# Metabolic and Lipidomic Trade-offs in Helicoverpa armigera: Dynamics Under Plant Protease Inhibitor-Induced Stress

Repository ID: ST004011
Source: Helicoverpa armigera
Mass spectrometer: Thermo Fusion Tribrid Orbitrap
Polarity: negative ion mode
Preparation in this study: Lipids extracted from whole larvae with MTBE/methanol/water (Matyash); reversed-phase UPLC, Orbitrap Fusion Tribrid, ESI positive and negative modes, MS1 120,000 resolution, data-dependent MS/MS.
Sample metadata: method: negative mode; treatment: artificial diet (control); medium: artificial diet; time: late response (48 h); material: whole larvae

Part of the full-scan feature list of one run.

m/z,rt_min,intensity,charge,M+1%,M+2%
688.1823,1.76,1.1e4,-,-,-
651.4828,1.76,1.1e4,-,-,-
350.1557,1.76,1.0e4,-,-,-
611.4900,1.79,6.1e4,1,44,-
424.2470,1.79,6.0e4,-,-,-
604.2208,1.79,4.1e4,1,29,-
378.2500,1.79,3.7e4,-,-,-
520.2917,1.79,3.6e4,-,-,-
331.2047,1.79,3.6e4,1,18,36
672.2087,1.79,3.4e4,1,31,-
653.4986,1.79,3.2e4,-,-,-
378.1506,1.79,3.0e4,-,-,-
400.2707,1.79,2.8e4,-,-,-
520.2870,1.79,2.6e4,-,-,-
361.2597,1.79,2.6e4,-,-,-
600.2090,1.79,2.0e4,-,-,-
880.4947,1.79,1.9e4,-,-,-
971.5155,1.79,1.8e4,1,53,-
409.2601,1.79,1.7e4,-,-,-
609.4378,1.79,1.7e4,-,-,-
373.2129,1.79,1.6e4,-,-,-
566.2502,1.79,1.6e4,-,-,-
439.2833,1.79,1.6e4,-,-,-
467.2032,1.79,1.6e4,-,-,-
436.2468,1.79,1.5e4,-,-,-
948.4815,1.79,1.5e4,-,-,-
398.1768,1.79,1.4e4,-,-,-
620.1931,1.79,1.4e4,-,-,-
860.4690,1.79,1.4e4,-,-,-
395.2805,1.79,1.3e4,-,-,-
588.2436,1.79,1.1e4,-,-,-
444.1825,1.79,1.1e4,-,-,-
455.3382,1.79,1.0e4,-,-,-
407.2570,1.79,9.9e3,-,-,-
830.1750,1.79,9.6e3,-,-,-
559.2409,1.79,9.6e3,-,-,-
933.5340,1.79,9.4e3,-,-,-
369.2651,1.79,9.4e3,-,-,-
451.2294,1.82,6.2e4,1,21,-
315.2650,1.82,5.8e4,-,-,-
611.2416,1.82,5.1e4,1,18,-
858.5129,1.82,2.5e4,1,39,-
812.5076,1.82,2.3e4,-,-,-
635.4175,1.82,2.2e4,-,-,-
414.1716,1.82,1.9e4,-,-,-
583.2892,1.82,1.9e4,-,-,-
460.1773,1.82,1.8e4,-,-,-
283.2281,1.82,1.8e4,-,-,-
445.2125,1.82,1.3e4,-,-,-
513.2001,1.82,1.3e4,-,-,-
475.2388,1.82,1.3e4,-,-,-
534.2844,1.85,7.7e4,1,30,-
315.2455,1.85,3.7e4,-,-,-
323.1864,1.85,3.7e4,-,-,-
397.2269,1.85,3.2e4,-,-,-
519.2177,1.85,2.8e4,-,-,-
415.1798,1.85,2.7e4,-,-,-
399.2157,1.85,2.1e4,-,-,-
277.2175,1.85,1.9e4,-,-,-
740.1965,1.85,1.8e4,-,-,-
638.4368,1.85,1.6e4,-,-,-
580.2877,1.85,1.6e4,-,-,-
762.1872,1.85,1.6e4,-,-,-
587.2044,1.85,1.5e4,-,-,-
578.2274,1.85,1.2e4,-,-,-
830.5322,1.85,1.1e4,-,-,-
674.3795,1.85,1.0e4,-,-,-
400.2317,1.85,9.9e3,-,-,-
535.1906,1.85,9.3e3,-,-,-
678.2256,1.88,7.1e4,-,-,-
421.2270,1.88,6.0e4,1,20,-
746.2134,1.88,3.4e4,1,33,-
417.2861,1.88,2.7e4,1,32,-
637.4819,1.88,2.2e4,-,-,-
441.2531,1.88,1.6e4,-,-,-
270.2077,1.88,1.6e4,-,-,-
495.3333,1.88,1.4e4,-,-,-
814.2011,1.88,1.3e4,-,-,-
415.3180,1.88,1.3e4,-,-,-
531.0743,1.88,1.1e4,-,-,-
521.3480,1.88,1.0e4,-,-,-
493.2577,1.88,1.0e4,-,-,-
711.2361,1.88,9.5e3,-,-,-
321.2201,1.91,8.8e4,1,22,-
423.2480,1.91,5.1e4,-,-,-
575.2607,1.91,4.5e4,1,29,-
618.3034,1.91,2.2e4,-,-,-
491.2351,1.91,2.1e4,-,-,-
451.3070,1.91,1.3e4,-,-,-
505.3158,1.91,1.1e4,-,-,-
431.2442,1.94,2.4e4,-,-,-
437.2912,1.94,1.4e4,-,-,-
282.2076,1.94,1.2e4,-,-,-
325.2382,1.94,1.0e4,-,-,-
393.2761,1.97,6.5e4,1,26,-
519.3184,1.97,3.3e4,-,-,-
402.2416,1.97,2.3e4,-,-,-
405.2415,1.97,2.1e4,1,31,41
435.2480,1.97,1.7e4,-,-,-
439.2707,1.97,1.4e4,-,-,-
